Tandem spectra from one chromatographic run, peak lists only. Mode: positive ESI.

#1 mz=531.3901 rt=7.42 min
185.1034=7
193.0808=7
253.1096=8
299.1876=7
305.1243=8
325.1405=7
414.1805=7
430.9159=8
515.8528=8
531.3828=100

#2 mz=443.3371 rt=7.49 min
143.1487=7
146.1143=9
243.1745=7
330.9259=8
338.6973=9
339.2066=8
373.1799=7
384.1673=7
425.3201=7
443.3318=100

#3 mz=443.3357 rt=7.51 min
156.0623=8
183.1208=9
188.1018=12
273.1446=9
285.1852=9
323.9603=9
337.2480=11
343.1471=8
400.6818=9
443.3338=100

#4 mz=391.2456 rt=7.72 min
262.1775=32
264.1900=9
303.1720=9
311.1328=9
359.2554=8
365.2367=9
375.3242=8
389.2235=9
389.2550=9
391.2432=100

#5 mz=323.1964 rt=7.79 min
107.0860=7
139.1104=5
157.1285=5
159.1154=5
219.1744=10
229.2022=4
257.1865=5
275.1981=18
321.2316=11
323.1957=100

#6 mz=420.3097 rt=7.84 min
165.0574=9
205.0162=9
285.1807=14
285.7000=9
304.2244=9
307.1544=8
323.2011=15
368.7449=11
389.1965=9
420.3077=100

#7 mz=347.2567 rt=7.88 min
145.0673=5
167.0837=5
217.0103=5
257.1596=5
281.1933=5
303.1880=6
327.2541=6
345.1829=6
345.2381=15
347.2553=100

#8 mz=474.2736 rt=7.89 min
120.0929=10
206.1948=11
225.9880=12
273.1787=9
275.1552=9
279.1967=10
409.1569=9
472.3308=10
472.4000=11
474.2749=100

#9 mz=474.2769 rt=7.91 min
140.0700=5
158.0732=4
171.0198=4
214.0797=5
307.1617=4
338.8699=4
409.1573=4
426.2406=6
471.9637=5
474.2744=100

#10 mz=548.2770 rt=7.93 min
161.1357=2
293.2135=2
377.6731=2
408.0992=2
449.1991=2
510.5015=2
539.8353=2
545.3667=6
546.3676=3
548.2756=100

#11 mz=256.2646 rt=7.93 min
109.1002=6
117.8764=5
163.1454=5
172.0259=7
214.1235=6
229.1347=5
240.2631=4
256.2650=100

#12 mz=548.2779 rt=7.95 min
293.2088=2
366.6881=1
460.2649=2
482.1619=1
499.8015=1
522.8654=1
532.4984=1
544.8967=1
545.3755=3
548.2758=100

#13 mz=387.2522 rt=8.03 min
217.1192=26
218.1259=25
257.1454=20
258.1592=100
259.1628=16
275.1646=16
299.1593=66
300.1659=20
385.2276=17
387.2507=83

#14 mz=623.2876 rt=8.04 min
147.0878=12
175.9530=10
263.1334=14
474.2313=10
517.2575=13
561.2508=100
562.2526=36
563.2631=16
573.2487=14
623.2868=83

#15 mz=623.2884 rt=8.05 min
263.1205=12
461.2314=10
517.2525=16
533.2468=19
561.2458=74
562.2559=49
563.2489=27
564.2676=10
573.2401=11
623.2831=100

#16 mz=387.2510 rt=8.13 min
189.0168=10
218.1297=29
218.1673=12
250.1192=10
307.2241=100
308.2269=13
342.1681=10
385.1812=10
385.2323=10
387.2471=22

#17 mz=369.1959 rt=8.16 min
168.0369=4
190.0287=4
190.0973=4
218.1358=5
263.1311=8
272.0737=4
281.1401=5
299.1530=4
307.2328=4
369.1937=100

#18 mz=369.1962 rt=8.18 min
131.9630=6
176.0826=7
263.1318=11
265.1425=10
281.1408=15
282.1503=10
299.1582=9
301.1602=8
314.1671=6
369.1949=100

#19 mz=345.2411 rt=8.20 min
117.0676=5
233.1156=7
247.1270=10
249.1548=5
254.1520=8
282.1657=5
304.2197=14
315.1098=5
319.2037=5
345.2397=100

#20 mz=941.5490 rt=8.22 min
347.0998=27
363.0864=21
463.1429=23
527.2858=14
631.3336=26
703.3508=33
813.4682=25
814.4521=21
924.5729=14
941.5413=100

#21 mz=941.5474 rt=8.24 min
169.0473=18
347.0854=27
363.0891=19
477.1441=16
631.3331=38
703.3478=27
814.4708=19
895.5082=30
896.5031=21
941.5435=100

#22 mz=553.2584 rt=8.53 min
135.0836=8
145.1033=10
237.1570=8
509.2245=8
511.1936=9
551.2281=12
551.3273=8
551.3663=15
551.4556=13
553.2532=100

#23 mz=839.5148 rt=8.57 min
158.9648=14
226.9487=24
373.1102=16
497.3018=21
553.2538=55
554.2571=21
735.4598=28
837.4872=13
837.5640=13
839.5081=100

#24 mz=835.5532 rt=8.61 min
226.9507=70
373.1082=74
385.1870=46
497.3028=100
553.2591=55
569.3268=35
681.4220=39
735.4702=46
793.4658=46
805.5019=54

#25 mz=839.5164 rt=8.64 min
226.9512=12
301.0833=11
425.1800=11
497.2980=20
498.2095=12
681.4137=100
682.4224=38
735.4655=14
836.5507=9
839.5114=74

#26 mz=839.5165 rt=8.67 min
175.9533=11
226.9467=11
313.2722=16
497.3206=13
650.4326=14
681.4174=100
682.4183=22
808.5425=11
837.5602=15
839.5126=65

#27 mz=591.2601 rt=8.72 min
277.1764=14
307.2238=87
308.2317=21
458.8724=9
487.2465=13
532.2475=13
533.2465=12
534.2556=15
589.3943=16
591.2580=100

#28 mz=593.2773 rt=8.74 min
307.2231=16
459.2181=4
460.2204=7
461.2332=4
531.2360=4
532.2479=4
533.2539=18
534.2596=8
591.2603=24
593.2760=100

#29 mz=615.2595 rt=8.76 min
205.0847=6
510.2035=18
511.2056=9
524.2168=10
538.4948=6
539.2378=100
540.2437=27
583.2225=8
613.2497=11
615.2559=41

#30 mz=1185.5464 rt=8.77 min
240.9267=3
478.2278=3
591.2549=8
592.2609=4
592.8450=3
593.2737=100
594.2784=36
595.2783=14
596.2914=4
600.1022=3

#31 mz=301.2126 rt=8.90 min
91.0100=9
109.1001=7
129.0730=7
240.2365=16
254.2191=7
257.2450=24
258.2508=29
275.2576=10
276.2658=23
301.2109=100

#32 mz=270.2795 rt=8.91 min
131.0864=4
155.1441=5
185.8868=5
223.2112=6
241.2481=4
243.8487=5
258.8926=5
270.2787=100

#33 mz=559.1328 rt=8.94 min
215.1762=3
278.1449=3
278.1880=3
301.2111=100
302.2149=27
302.3116=3
405.1174=3
475.7548=3
489.2724=3
559.1353=14

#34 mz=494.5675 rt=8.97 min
158.9624=12
191.1468=9
288.9170=12
301.1769=8
357.1574=9
407.2585=9
456.7422=8
458.2918=8
492.2562=8
494.5649=100

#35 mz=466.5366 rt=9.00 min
214.2570=9
242.2806=16
341.7809=5
362.1093=6
413.8033=6
442.1938=6
443.2324=6
464.3149=8
464.3792=6
466.5342=100

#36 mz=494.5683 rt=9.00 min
179.0260=10
197.8807=9
242.2813=11
288.9263=10
356.9104=10
371.2023=9
381.2975=10
454.1428=9
478.1443=9
494.5654=100

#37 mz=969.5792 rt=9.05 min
347.0936=24
363.0839=14
579.2198=14
657.3486=14
659.3570=20
731.3811=18
732.4128=14
841.5005=20
951.5580=21
969.5781=100

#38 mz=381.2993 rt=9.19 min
256.3118=6
301.1017=5
313.2085=7
320.6954=5
331.2112=3
340.1831=5
358.1897=5
364.2875=5
381.2983=100

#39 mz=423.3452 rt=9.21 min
105.0758=9
285.2328=8
286.0603=9
288.9197=9
311.1475=9
315.2297=8
325.2053=8
341.2959=12
383.1346=10
423.3453=100

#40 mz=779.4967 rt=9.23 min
301.0864=20
373.1130=20
374.1069=14
381.3002=17
385.1801=20
423.3423=47
469.2716=24
541.2990=18
761.4712=14
779.4896=100

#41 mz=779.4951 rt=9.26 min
301.0893=13
373.1085=10
385.1805=7
469.2757=15
470.2762=12
541.2974=17
542.3002=7
612.3830=13
644.3745=10
779.4921=100

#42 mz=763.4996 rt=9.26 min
182.8949=6
184.0811=6
285.2408=8
330.1190=6
381.3250=6
404.9285=6
469.2800=32
535.2894=10
720.9216=7
763.4965=100

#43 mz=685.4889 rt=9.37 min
106.9631=9
226.9568=9
227.9609=9
380.9209=10
483.3246=9
494.5865=9
519.3982=10
655.8588=10
683.4682=14
685.4854=100

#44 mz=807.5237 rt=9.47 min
184.0750=7
226.9530=15
381.2974=12
430.9107=8
497.3180=7
498.3155=8
624.3656=10
678.4125=7
805.5123=38
807.5155=100

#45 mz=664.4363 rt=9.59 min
158.9671=17
226.9527=21
307.2242=16
319.1834=9
617.3132=10
661.4437=13
661.9478=10
662.4572=15
662.7793=11
664.4374=100

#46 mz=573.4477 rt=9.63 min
159.1160=11
263.1309=12
265.0035=8
301.1709=8
315.1842=9
394.8206=9
467.9645=11
514.3721=9
560.8691=8
573.4486=100

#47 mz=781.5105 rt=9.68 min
243.0862=6
469.2746=6
541.2977=9
597.3569=7
602.5350=6
693.4175=24
763.4936=6
764.5037=6
779.4951=8
781.5070=100

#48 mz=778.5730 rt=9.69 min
469.2726=60
541.2983=24
555.3100=26
597.3615=22
602.5349=34
652.4111=23
693.4193=100
694.4214=32
763.4985=27
764.5015=22

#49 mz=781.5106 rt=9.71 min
301.0900=15
373.1085=10
469.2795=26
541.2983=21
542.2993=10
602.5305=11
644.3767=14
693.4158=32
694.4215=17
781.5103=100

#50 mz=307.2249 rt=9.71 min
52.9324=12
119.0853=10
121.1007=11
151.1444=11
191.1583=11
219.2122=9
247.1357=9
261.2217=19
305.1649=19
307.2237=100

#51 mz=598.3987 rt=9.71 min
226.9552=14
285.2420=13
312.2440=7
312.3250=8
430.9152=10
533.1878=9
538.8787=10
595.9153=8
596.4442=9
598.3946=100

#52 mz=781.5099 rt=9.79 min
226.9520=11
285.2497=10
425.1758=9
469.2775=14
653.3882=93
654.3856=33
693.4290=18
734.4554=8
779.4987=12
781.5065=100

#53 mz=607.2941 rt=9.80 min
200.9555=3
447.2113=3
460.2253=5
461.2310=5
462.2286=4
487.2497=4
547.2678=19
548.2709=16
549.2719=3
607.2904=100

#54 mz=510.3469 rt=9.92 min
203.1286=9
208.1374=9
306.8864=10
311.2742=10
404.3968=9
411.2859=9
507.8521=9
508.4846=10
508.5808=81
510.3451=100

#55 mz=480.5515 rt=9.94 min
228.2677=6
256.3007=6
329.2448=7
330.2169=5
409.2417=5
448.2250=5
477.1838=5
478.3105=11
478.5543=6
480.5501=100

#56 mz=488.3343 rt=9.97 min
148.9352=9
158.9652=13
173.0896=8
211.1105=9
453.7822=9
455.7175=11
485.3474=15
486.5146=13
486.8213=10
488.3288=100

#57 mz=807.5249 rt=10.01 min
158.9571=9
226.9513=14
301.0890=30
373.1048=14
415.1554=11
485.2359=9
569.3281=14
583.3417=12
789.5132=18
807.5190=100

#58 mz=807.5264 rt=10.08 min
301.0900=12
497.3085=16
498.3102=7
569.3278=16
570.3302=11
679.4363=8
680.4435=14
721.4469=16
789.5148=8
807.5208=100

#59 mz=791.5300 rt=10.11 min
145.0697=7
309.1423=6
313.2747=7
327.1964=6
432.9062=6
497.3081=22
498.3111=11
535.2821=8
691.4581=7
791.5259=100

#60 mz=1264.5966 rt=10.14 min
226.9497=16
281.0535=10
343.1960=9
501.8416=10
643.2869=100
644.2941=29
721.4464=11
807.4948=16
1118.7148=10
1259.7960=10

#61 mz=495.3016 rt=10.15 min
88.0535=2
226.9530=6
242.2819=2
360.6685=2
381.2933=2
418.0459=2
460.7375=2
491.4294=2
492.5534=3
495.2995=100

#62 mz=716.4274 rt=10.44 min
226.9528=6
238.9078=7
306.8690=6
362.9213=14
363.1943=10
430.9096=7
444.8651=7
472.7341=6
492.8185=7
716.4295=100

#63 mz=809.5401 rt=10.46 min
226.9506=9
243.0831=12
373.1128=15
497.3050=16
681.4357=13
721.4539=36
722.4504=35
792.5294=10
807.5308=21
809.5355=100

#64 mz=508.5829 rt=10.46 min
258.1569=8
283.8835=9
284.3096=10
306.8935=10
467.3619=8
489.5104=9
506.4314=9
506.5210=10
506.5601=10
508.5811=100

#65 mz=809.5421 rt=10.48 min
301.0880=11
373.1091=9
497.3055=27
569.3246=18
625.3903=11
721.4479=28
722.4511=11
723.4483=9
807.5239=9
809.5377=100

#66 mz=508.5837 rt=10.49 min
176.8994=6
243.9386=6
311.8356=6
380.7304=6
395.2191=7
439.1399=7
468.3509=7
505.4319=6
506.5583=11
508.5810=100

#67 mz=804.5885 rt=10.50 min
226.9510=75
313.2825=49
362.9221=48
373.1123=50
497.3082=61
507.3836=47
679.4243=55
680.4411=55
721.4476=100
791.5262=67

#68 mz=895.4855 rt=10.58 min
158.9647=17
226.9516=19
270.9889=17
583.2469=26
584.2558=22
766.3859=19
807.3893=22
808.3896=24
878.4690=16
895.4743=100

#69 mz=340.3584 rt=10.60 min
121.1002=4
123.1324=5
134.9999=3
170.1535=4
184.8890=3
211.1074=4
239.2360=3
338.3445=12
340.3553=100

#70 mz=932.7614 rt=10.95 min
158.9653=38
226.9492=100
320.8576=39
362.9214=56
534.2595=69
535.2647=44
551.2308=48
566.8889=37
579.2631=88
580.2532=39

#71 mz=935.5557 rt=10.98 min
226.9527=28
430.9074=18
503.2466=31
534.2644=28
535.2661=20
579.2566=20
580.2665=20
659.3625=41
667.2792=20
935.5494=100

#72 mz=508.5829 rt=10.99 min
201.0915=7
256.2928=7
268.0840=6
301.1710=6
342.8609=7
441.3002=8
453.7626=7
464.8999=6
506.5599=14
508.5819=100

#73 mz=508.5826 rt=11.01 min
197.1118=6
242.2833=6
254.2890=6
271.3226=14
287.8878=10
306.8896=7
439.1446=12
464.5387=6
506.5540=10
508.5814=100

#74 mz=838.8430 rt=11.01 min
226.9509=100
362.9244=31
430.9144=33
498.8994=27
566.8876=20
579.3059=21
702.8577=36
770.8493=15
835.5485=42
836.5566=49

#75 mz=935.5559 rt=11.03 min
226.9521=19
465.2285=13
478.2586=13
503.2473=21
504.2505=18
534.2565=31
535.2676=15
579.2560=19
580.2766=16
935.5538=100

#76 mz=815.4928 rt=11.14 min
320.8640=9
469.2729=15
470.2750=10
494.5574=13
519.2913=11
520.2851=9
747.5023=100
748.5023=50
749.5102=13
815.4825=10

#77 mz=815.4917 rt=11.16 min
226.9512=11
469.2767=22
471.2800=6
519.2933=17
747.5018=100
748.5010=51
749.5035=6
750.5197=8
769.4813=10
770.4796=6

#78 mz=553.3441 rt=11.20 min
209.0318=4
226.9577=4
441.2170=16
442.2140=5
477.3112=5
481.0232=4
497.2822=100
498.2839=40
499.2864=8
553.3376=6

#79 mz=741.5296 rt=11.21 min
200.9476=10
226.9525=10
362.3534=7
362.9257=7
418.3277=6
500.9247=9
601.3528=6
655.4919=35
656.4979=12
741.5294=100

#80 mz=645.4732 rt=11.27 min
407.2788=11
518.3963=28
519.3793=17
559.3960=51
560.3969=15
599.4248=37
600.4254=10
627.4623=26
643.8911=12
645.4702=100

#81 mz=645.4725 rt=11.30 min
407.2741=7
518.3931=13
519.3660=21
559.3978=22
560.4048=15
599.4270=35
600.4282=5
627.4605=19
628.4634=7
645.4694=100

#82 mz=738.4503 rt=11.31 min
158.9646=34
226.9503=39
382.3014=17
430.9105=26
566.8932=16
567.8898=16
569.4434=20
655.4867=100
656.4969=33
738.4490=62

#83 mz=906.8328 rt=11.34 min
226.9512=100
294.9365=17
362.9268=27
430.9117=40
566.8831=22
634.8793=30
702.8628=25
763.5262=11
770.8557=15
903.6033=12

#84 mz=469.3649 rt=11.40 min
195.2355=26
227.0622=38
266.0841=26
359.2976=30
466.7585=100
467.0535=24
467.5143=24
467.7656=64

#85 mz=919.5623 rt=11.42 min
491.4730=57
506.5137=100
518.4724=55
535.4959=61
536.5070=57
563.5344=62
578.5674=76
604.5548=59
622.5732=69
651.5982=54

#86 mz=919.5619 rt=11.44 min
227.0588=81
477.4950=67
491.4836=65
506.5126=100
518.4775=57
536.5038=65
563.5333=78
578.5648=96
622.5802=66
902.9761=62

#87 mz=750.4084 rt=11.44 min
227.0630=14
363.1020=17
495.8038=14
709.7239=100
710.7267=54
711.7227=54
712.7244=37
747.2109=28
747.8537=16
748.2017=20

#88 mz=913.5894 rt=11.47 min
159.0426=100
227.0632=68
477.4985=44
491.4865=46
494.7985=54
506.5103=91
535.5360=72
563.5389=88
578.5631=46
591.5630=46

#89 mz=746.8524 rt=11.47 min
227.0660=7
473.1320=5
491.5855=5
511.5194=5
680.7528=6
693.6887=7
709.7222=100
710.7252=33
711.7245=13
745.1838=6

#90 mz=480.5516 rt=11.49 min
141.0275=70
184.9816=71
185.9739=100
227.0562=64
346.0561=68
362.9596=75
478.7506=70

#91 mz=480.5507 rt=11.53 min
158.1795=52
235.2430=49
277.2770=65
419.7675=100
441.5292=80
464.7029=55
478.7636=53

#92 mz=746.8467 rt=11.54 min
227.0582=2
494.8048=3
653.6265=3
693.6792=7
694.6853=3
695.6853=3
709.7226=100
710.7238=34
711.7219=14
727.7111=1

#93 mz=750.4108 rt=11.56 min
693.6885=3
694.6857=2
695.6821=2
709.7227=100
710.7253=46
711.7231=47
712.7235=18
713.7285=3
747.2108=2
748.2036=3

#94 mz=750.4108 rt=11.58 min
653.6368=1
693.6845=3
694.6844=1
695.6833=2
709.7237=100
710.7271=40
711.7240=47
712.7268=22
713.7319=4
748.2065=2

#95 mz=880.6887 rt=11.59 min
157.0649=37
159.0396=100
201.0445=36
217.1976=38
227.0623=72
423.0699=34
473.1274=36
704.2054=34
709.7285=60
712.7206=35

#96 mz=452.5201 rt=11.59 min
187.1296=71
258.1790=89
261.1496=73
271.1096=66
305.1259=79
355.1476=75
385.3494=66
413.4818=64
450.5394=68
450.9579=100

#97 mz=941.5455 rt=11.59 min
159.0446=19
227.0597=100
363.1039=28
499.1409=20
569.4797=20
572.5194=20
644.5762=19
659.6725=46
771.2117=19
775.8042=19

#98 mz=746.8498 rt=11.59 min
227.0593=1
653.6288=1
693.6789=5
695.6774=2
709.7237=100
710.7261=28
711.7244=12

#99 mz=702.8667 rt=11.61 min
159.0393=26
227.0594=100
305.2267=16
323.3368=10
345.3270=22
361.3116=11
363.0997=28
431.1235=83
499.1364=23
567.1609=29

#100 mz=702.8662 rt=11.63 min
159.0390=40
227.0592=100
289.2351=28
345.3250=20
363.0999=30
401.4141=28
431.1201=68
432.1205=21
499.1382=29
567.1557=20

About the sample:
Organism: Cyanobacteria
Instrument: maXis
Preparation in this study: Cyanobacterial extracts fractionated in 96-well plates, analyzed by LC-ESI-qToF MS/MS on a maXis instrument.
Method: LC-ESI-qToF MS/MS, maXis
Title: Cyanobacteria
MassIVE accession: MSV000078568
